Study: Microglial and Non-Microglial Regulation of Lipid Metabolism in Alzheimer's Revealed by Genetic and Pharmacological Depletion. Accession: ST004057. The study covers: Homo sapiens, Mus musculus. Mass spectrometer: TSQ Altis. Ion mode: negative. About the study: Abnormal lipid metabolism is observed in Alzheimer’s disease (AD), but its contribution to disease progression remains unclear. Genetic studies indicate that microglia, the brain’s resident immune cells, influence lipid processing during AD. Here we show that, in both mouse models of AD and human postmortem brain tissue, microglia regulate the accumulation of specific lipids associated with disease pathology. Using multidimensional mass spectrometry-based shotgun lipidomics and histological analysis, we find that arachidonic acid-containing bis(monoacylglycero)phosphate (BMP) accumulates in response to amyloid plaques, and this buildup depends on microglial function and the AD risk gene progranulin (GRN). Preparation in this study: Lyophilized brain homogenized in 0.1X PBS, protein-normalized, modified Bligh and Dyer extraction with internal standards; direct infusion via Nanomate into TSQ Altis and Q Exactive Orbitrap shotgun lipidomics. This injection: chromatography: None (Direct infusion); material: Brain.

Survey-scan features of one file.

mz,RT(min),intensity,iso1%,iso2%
728.0,0.41,6.3e4,-,-
646.6,0.41,6.0e4,-,-
659.5,0.41,5.6e4,-,-
723.4,0.41,5.2e4,-,-
953.0,0.41,4.7e4,-,-
604.5,0.41,4.4e4,-,-
666.6,0.41,4.3e4,-,-
639.4,0.41,4.1e4,-,-
602.0,0.41,3.9e4,-,-
648.5,0.41,3.1e4,-,-
861.7,0.43,7.3e4,-,-
613.6,0.43,6.4e4,-,-
853.9,0.43,6.4e4,72,-
804.8,0.43,6.3e4,-,-
629.9,0.43,5.9e4,-,-
763.3,0.43,5.1e4,-,-
872.7,0.43,4.9e4,-,-
936.4,0.43,4.5e4,-,-
951.4,0.43,4.2e4,-,-
978.6,0.43,3.7e4,-,-
971.4,0.43,3.3e4,-,-
732.3,0.43,3.3e4,-,-
689.8,0.43,2.9e4,-,-
669.2,0.44,8.1e4,64,-
604.8,0.44,7.0e4,-,-
953.5,0.44,7.0e4,69,-
614.3,0.44,6.6e4,63,-
691.4,0.44,6.3e4,-,-
608.5,0.44,5.9e4,-,-
917.6,0.44,5.8e4,-,-
980.4,0.44,5.8e4,68,-
921.8,0.44,5.8e4,-,-
636.7,0.44,5.7e4,-,-
944.4,0.44,5.6e4,-,-
999.4,0.44,5.1e4,-,-
959.6,0.44,5.1e4,-,-
973.0,0.44,4.9e4,-,-
982.9,0.44,4.8e4,-,-
607.5,0.44,4.8e4,-,-
859.6,0.44,4.8e4,-,-
912.0,0.44,4.3e4,-,-
667.5,0.44,3.8e4,-,-
936.0,0.44,3.7e4,-,-
965.0,0.44,3.5e4,-,-
649.2,0.44,3.4e4,-,-
632.0,0.44,3.3e4,-,-
684.4,0.45,1.6e5,-,-
773.8,0.45,1.3e5,-,-
739.3,0.45,1.0e5,-,-
847.5,0.45,1.0e5,-,-
657.1,0.45,9.2e4,-,-
697.5,0.45,8.8e4,-,-
660.0,0.45,8.7e4,-,-
756.9,0.45,8.3e4,-,-
695.2,0.45,8.2e4,59,-
673.8,0.45,7.7e4,-,-
611.0,0.45,7.6e4,-,-
658.1,0.45,7.6e4,-,-
741.2,0.45,7.6e4,-,-
771.3,0.45,7.6e4,72,-
698.6,0.45,7.6e4,-,-
734.2,0.45,7.1e4,-,-
987.1,0.45,7.0e4,48,-
625.0,0.45,6.9e4,-,-
962.5,0.45,6.4e4,92,-
828.3,0.45,6.1e4,-,-
620.9,0.45,5.8e4,53,-
613.3,0.45,5.8e4,-,-
940.7,0.45,5.8e4,-,-
896.4,0.45,5.7e4,-,-
635.2,0.45,5.6e4,-,-
672.3,0.45,5.5e4,-,-
922.9,0.45,5.5e4,-,-
910.3,0.45,5.5e4,-,-
967.5,0.45,5.5e4,-,-
942.8,0.45,5.4e4,-,-
934.5,0.45,5.4e4,-,-
785.1,0.45,5.4e4,-,-
643.2,0.45,5.4e4,-,-
871.5,0.45,5.3e4,-,-
707.5,0.45,5.3e4,-,-
958.9,0.45,4.8e4,-,-
634.1,0.45,4.5e4,-,-
937.5,0.45,4.3e4,-,-
624.2,0.45,4.1e4,-,-
931.5,0.45,4.1e4,-,-
949.4,0.45,3.7e4,-,-
833.7,0.47,1.2e5,-,-
740.8,0.47,9.3e4,-,-
853.0,0.47,7.7e4,-,-
783.3,0.47,7.6e4,-,-
855.5,0.47,6.9e4,-,-
606.3,0.47,6.5e4,-,-
976.3,0.47,6.1e4,65,-
733.2,0.47,5.9e4,-,-
825.5,0.47,5.8e4,-,-
973.9,0.47,5.7e4,-,-
639.8,0.47,5.6e4,-,-
926.4,0.47,5.6e4,-,-
938.0,0.47,5.5e4,-,-
607.9,0.47,5.5e4,-,-
631.5,0.47,5.3e4,-,-
645.3,0.47,5.3e4,-,-
655.0,0.47,5.2e4,-,-
673.3,0.47,5.1e4,-,-
988.7,0.47,5.1e4,-,-
939.5,0.47,5.1e4,-,-
663.4,0.47,4.9e4,-,-
893.2,0.47,4.8e4,-,-
965.5,0.47,4.7e4,-,-
892.5,0.47,4.4e4,-,-
909.4,0.47,4.4e4,-,-
993.1,0.47,4.4e4,-,-
995.4,0.47,3.5e4,100,-
946.1,0.47,3.3e4,-,-
797.4,0.48,1.5e5,-,-
820.2,0.48,1.4e5,74,-
753.4,0.48,1.1e5,-,-
731.0,0.48,9.6e4,-,-
758.6,0.48,8.4e4,-,-
703.8,0.48,8.2e4,-,-
874.3,0.48,7.1e4,63,-
757.5,0.48,7.0e4,-,-
671.9,0.48,6.8e4,-,-
702.8,0.48,6.8e4,-,-
634.7,0.48,6.6e4,-,-
706.0,0.48,6.5e4,-,-
901.6,0.48,6.2e4,-,-
647.1,0.48,5.9e4,-,-
699.2,0.48,5.8e4,-,-
719.6,0.48,5.7e4,-,-
924.6,0.48,5.6e4,-,-
867.9,0.48,5.4e4,-,-
711.8,0.48,5.2e4,-,-
635.7,0.48,5.1e4,-,-
644.0,0.48,5.1e4,-,-
652.9,0.48,5.1e4,-,-
897.9,0.48,4.6e4,-,-
667.9,0.48,4.1e4,-,-
960.3,0.48,3.8e4,-,-
971.9,0.48,3.3e4,-,-
811.4,0.49,1.2e5,-,-
602.4,0.49,9.3e4,60,-
839.6,0.49,8.9e4,-,-
823.6,0.49,8.6e4,65,-
656.0,0.49,7.1e4,-,-
664.2,0.49,7.0e4,-,-
654.5,0.49,6.9e4,-,-
804.0,0.49,6.8e4,-,-
632.4,0.49,6.4e4,-,-
692.2,0.49,6.1e4,-,-
990.4,0.49,6.0e4,80,-
870.4,0.49,6.0e4,-,-
873.1,0.49,5.2e4,-,-
923.7,0.49,5.1e4,-,-
642.1,0.49,5.0e4,-,-
732.7,0.49,4.9e4,-,-
698.2,0.49,4.8e4,-,-
649.9,0.49,4.3e4,-,-
640.4,0.49,4.1e4,-,-
730.5,0.51,9.3e4,-,-
850.7,0.51,7.9e4,-,-
831.9,0.51,7.7e4,-,-
787.5,0.51,7.3e4,-,-
877.9,0.51,7.0e4,-,-
898.7,0.51,5.3e4,-,-
677.1,0.51,5.3e4,-,-
935.4,0.51,5.0e4,-,-
891.2,0.51,4.9e4,-,-
932.3,0.51,4.8e4,-,-
858.1,0.52,7.4e4,-,-
813.3,0.52,7.2e4,-,-
881.5,0.52,7.0e4,-,-
902.7,0.52,6.5e4,83,-
987.7,0.52,6.1e4,-,-
875.9,0.52,5.9e4,-,-
616.3,0.52,5.9e4,-,-
895.7,0.52,5.6e4,-,-
641.0,0.52,5.4e4,-,-
724.8,0.52,5.1e4,-,-
979.4,0.52,4.7e4,-,-
998.4,0.52,4.2e4,-,-
994.0,0.52,3.9e4,-,-
985.4,0.52,3.8e4,-,-
699.9,0.53,9.3e4,-,-
952.7,0.53,9.2e4,-,-
847.9,0.53,7.6e4,-,-
621.9,0.53,7.5e4,-,-
918.3,0.53,7.2e4,-,-
711.0,0.53,7.0e4,-,-
904.6,0.53,6.7e4,90,-
976.7,0.53,6.3e4,-,-
670.7,0.53,5.9e4,-,-
896.2,0.53,5.8e4,-,-
617.6,0.53,5.6e4,-,-
900.9,0.53,4.7e4,-,-
605.8,0.53,4.6e4,-,-
966.9,0.53,3.9e4,94,-
966.0,0.53,2.9e4,-,-
786.9,0.55,1.0e5,-,-
685.2,0.55,9.1e4,-,-
679.6,0.55,8.8e4,-,-
783.6,0.55,8.4e4,-,-
805.4,0.55,7.8e4,-,-
673.1,0.55,7.5e4,-,-
890.7,0.55,7.3e4,-,-
674.1,0.55,7.2e4,-,-
671.4,0.55,6.9e4,-,-
741.6,0.55,6.8e4,-,-
869.0,0.55,6.6e4,-,-
760.1,0.55,6.6e4,-,-
918.8,0.55,6.5e4,63,-
650.6,0.55,6.3e4,-,-
631.9,0.55,6.1e4,-,-
626.2,0.55,5.9e4,-,-
857.2,0.55,5.8e4,-,-
623.7,0.55,5.8e4,-,-
625.6,0.55,5.5e4,-,-
906.2,0.55,5.4e4,-,-
996.0,0.55,4.8e4,81,-
946.5,0.55,4.7e4,-,-
855.9,0.55,4.4e4,-,-
991.9,0.55,4.0e4,-,-
963.1,0.55,3.3e4,-,-
719.1,0.56,9.6e4,66,-
868.5,0.56,8.8e4,-,-
602.9,0.56,7.2e4,-,-
704.7,0.56,6.5e4,-,-
644.9,0.56,5.8e4,-,-
627.4,0.56,5.3e4,-,-
970.2,0.56,5.3e4,-,-
852.1,0.56,4.9e4,-,-
738.5,0.57,1.4e5,-,-
754.4,0.57,1.1e5,-,-
761.8,0.57,7.5e4,-,-
717.1,0.57,7.2e4,-,-
677.6,0.57,7.0e4,-,-
990.2,0.57,6.8e4,-,-
785.3,0.57,6.8e4,-,-
715.4,0.57,6.7e4,-,-
866.1,0.57,6.6e4,-,-
613.9,0.57,6.5e4,-,-
608.8,0.57,6.4e4,-,-
974.3,0.57,6.2e4,-,-
652.4,0.57,5.5e4,-,-
936.1,0.57,5.2e4,-,-
975.8,0.57,5.2e4,-,-
982.3,0.57,4.9e4,-,-
696.7,0.57,4.7e4,-,-
930.6,0.57,4.6e4,-,-
989.1,0.57,4.2e4,-,-
917.6,0.57,3.4e4,-,-
722.5,0.59,1.6e5,-,-
754.9,0.59,8.6e4,-,-
731.9,0.59,7.8e4,-,-
616.8,0.59,7.5e4,-,-
984.5,0.59,7.1e4,-,-
826.4,0.59,7.0e4,-,-
637.9,0.59,7.0e4,-,-
694.6,0.59,6.6e4,-,-
803.3,0.59,6.5e4,-,-
706.4,0.59,5.9e4,-,-
893.5,0.59,5.9e4,-,-
951.3,0.59,5.3e4,-,-
645.7,0.59,5.1e4,-,-
944.8,0.59,4.9e4,-,-
989.7,0.59,4.8e4,-,-
955.1,0.59,4.3e4,-,-
992.5,0.59,4.1e4,-,-
798.5,0.60,9.7e4,-,-
822.9,0.60,8.5e4,-,-
854.9,0.60,6.8e4,-,-
715.7,0.60,6.5e4,-,-
968.3,0.60,5.5e4,87,-
784.4,0.61,1.0e5,-,-
623.6,0.61,6.4e4,-,-
671.9,0.61,6.3e4,-,-
650.2,0.61,5.4e4,-,-
651.1,0.61,5.3e4,-,-
988.2,0.61,5.2e4,-,-
615.8,0.61,5.1e4,-,-
640.1,0.61,4.9e4,-,-
611.6,0.61,4.8e4,-,-
908.7,0.61,4.4e4,-,-
977.5,0.61,4.1e4,-,-
991.1,0.61,3.3e4,-,-
705.5,0.63,8.6e4,-,-
713.4,0.63,7.5e4,-,-
660.4,0.63,6.9e4,-,-
869.8,0.63,6.3e4,84,-
934.0,0.63,6.0e4,-,-
628.2,0.63,5.9e4,-,-
641.1,0.63,5.9e4,-,-
706.9,0.63,5.6e4,-,-
639.4,0.63,5.3e4,-,-
636.1,0.63,5.3e4,-,-
948.5,0.63,4.6e4,-,-
916.8,0.63,4.4e4,-,-
949.1,0.63,4.3e4,-,-
997.4,0.63,4.3e4,-,-
805.7,0.63,4.2e4,-,-
992.9,0.63,3.8e4,-,-
743.2,0.64,8.2e4,-,-
697.2,0.64,6.5e4,-,-
926.9,0.64,6.1e4,-,-
927.6,0.64,5.3e4,-,-
923.5,0.64,5.3e4,-,-
978.6,0.64,5.1e4,-,-
905.9,0.64,5.0e4,-,-
961.7,0.64,4.8e4,-,-
620.5,0.64,4.7e4,-,-
905.1,0.64,4.3e4,-,-
807.7,0.65,9.1e4,-,-
689.8,0.65,6.8e4,-,-
828.7,0.65,6.8e4,-,-
936.6,0.65,6.1e4,-,-
607.1,0.65,6.0e4,-,-
979.3,0.65,5.1e4,-,-
603.9,0.65,4.9e4,-,-
619.8,0.65,3.9e4,-,-
659.4,0.67,8.5e4,-,-
785.5,0.67,7.1e4,-,-
827.8,0.67,6.7e4,-,-
694.9,0.67,6.3e4,-,-
912.9,0.67,6.1e4,-,-
663.9,0.67,5.4e4,-,-
871.6,0.67,4.8e4,-,-
875.8,0.67,4.5e4,-,-
984.1,0.67,4.1e4,-,-
658.5,0.68,8.8e4,-,-
660.0,0.68,7.6e4,-,-
661.1,0.68,7.2e4,-,-
630.4,0.68,6.8e4,-,-
974.6,0.68,5.1e4,-,-
883.6,0.69,1.1e5,-,-
610.7,0.69,8.0e4,-,-
826.3,0.69,7.2e4,-,-
738.0,0.69,6.9e4,-,-
657.6,0.69,6.6e4,-,-
897.2,0.69,6.0e4,87,-
869.5,0.69,5.9e4,-,-
922.7,0.69,4.8e4,-,-
994.5,0.69,4.6e4,-,-
901.3,0.69,4.5e4,-,-
961.2,0.69,4.5e4,-,-
941.2,0.69,3.7e4,-,-
744.5,0.71,1.7e5,-,-
806.7,0.71,9.0e4,-,-
890.5,0.71,8.0e4,-,-
803.5,0.71,6.4e4,-,-
735.5,0.71,6.2e4,-,-
669.0,0.71,6.0e4,-,-
649.5,0.71,5.9e4,-,-
617.1,0.71,5.8e4,-,-
646.8,0.71,5.7e4,-,-
647.6,0.71,5.5e4,-,-
676.2,0.71,5.4e4,-,-
971.7,0.71,5.2e4,-,-
910.6,0.71,4.9e4,-,-
929.6,0.71,4.6e4,-,-
801.7,0.71,4.3e4,-,-
999.6,0.71,3.1e4,-,-
787.2,0.72,8.8e4,-,-
742.0,0.72,8.7e4,-,-
887.5,0.72,7.9e4,-,-
740.8,0.72,7.2e4,-,-
867.3,0.72,6.3e4,-,-
695.6,0.72,6.1e4,-,-
605.6,0.72,6.0e4,-,-
933.4,0.72,5.8e4,-,-
667.8,0.72,5.7e4,-,-
614.5,0.72,5.6e4,-,-
660.8,0.72,5.6e4,-,-
681.8,0.72,5.3e4,-,-
902.2,0.72,5.0e4,-,-
958.1,0.72,4.7e4,-,-
936.9,0.72,4.0e4,-,-
819.6,0.73,1.2e5,-,-
759.7,0.73,8.3e4,-,-
892.5,0.73,7.5e4,-,-
624.4,0.73,7.3e4,-,-
718.3,0.73,7.0e4,-,-
633.7,0.73,6.8e4,-,-
654.5,0.73,6.3e4,-,-
639.8,0.73,6.0e4,-,-
907.7,0.73,5.7e4,-,-
907.0,0.73,5.7e4,-,-
604.8,0.73,4.9e4,-,-
928.8,0.73,4.1e4,-,-
754.1,0.75,1.1e5,-,-
784.3,0.75,8.4e4,-,-
696.3,0.75,6.4e4,-,-
634.8,0.75,5.5e4,-,-
959.2,0.75,5.5e4,-,-
653.2,0.75,5.2e4,-,-
915.2,0.75,5.2e4,-,-
691.3,0.75,4.9e4,-,-
933.9,0.75,4.2e4,-,-
982.7,0.75,3.9e4,-,-
853.5,0.76,6.8e4,-,-
